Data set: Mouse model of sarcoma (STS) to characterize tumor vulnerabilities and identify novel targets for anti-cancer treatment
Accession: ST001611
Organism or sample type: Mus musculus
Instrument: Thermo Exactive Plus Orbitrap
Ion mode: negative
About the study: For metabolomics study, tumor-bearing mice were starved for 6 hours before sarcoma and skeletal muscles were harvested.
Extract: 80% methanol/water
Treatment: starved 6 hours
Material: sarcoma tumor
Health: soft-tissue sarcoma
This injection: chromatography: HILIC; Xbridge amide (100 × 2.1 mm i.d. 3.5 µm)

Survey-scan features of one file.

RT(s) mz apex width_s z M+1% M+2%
220 281.045 1.5e4 11 - - -
220 126.056 1.5e4 34 - - -
220 315.034 1.4e4 17 - - -
220 127.040 1.3e4 15 - - -
220 272.993 1.0e4 9 - - -
220 132.067 9.9e3 12 - - -
220 189.004 9.8e3 8 - - -
222 80.965 2.0e4 39 - - -
222 213.150 1.4e4 9 - - -
222 233.078 1.4e4 15 - - -
222 158.046 1.1e4 15 - - -
222 104.035 1.0e4 11 - - -
223 117.016 1.6e5 8 - - -
223 116.007 4.3e4 23 - - -
223 136.033 3.3e4 11 - - -
223 78.959 3.2e4 55 - - -
223 114.020 1.3e4 72 - - -
223 232.138 1.1e4 11 - - -
223 96.009 9.7e3 184 - - -
223 113.061 8.2e3 29 - - -
223 125.024 7.1e3 16 - - -
224 134.047 1.7e5 8 - - -
224 179.056 6.7e4 56 - - -
224 73.032 2.0e4 17 - - -
224 175.042 9.7e3 9 - - -
224 73.032 9.6e3 10 - - -
224 97.030 9.2e3 32 - - -
224 76.012 7.4e3 8 - - -
224 165.979 7.0e3 16 - - -
225 119.023 1.8e5 12 - - -
225 87.045 1.3e5 14 - - -
225 244.130 2.1e4 13 - - -
225 890.553 1.9e4 8 - - -
225 261.125 1.1e4 17 - - -
225 143.035 7.2e3 19 - - -
227 139.001 7.4e4 22 - - -
227 382.276 5.2e4 8 1 30 -
227 125.001 2.4e4 37 - - -
227 841.547 1.4e4 14 - - -
227 162.041 1.4e4 17 - - -
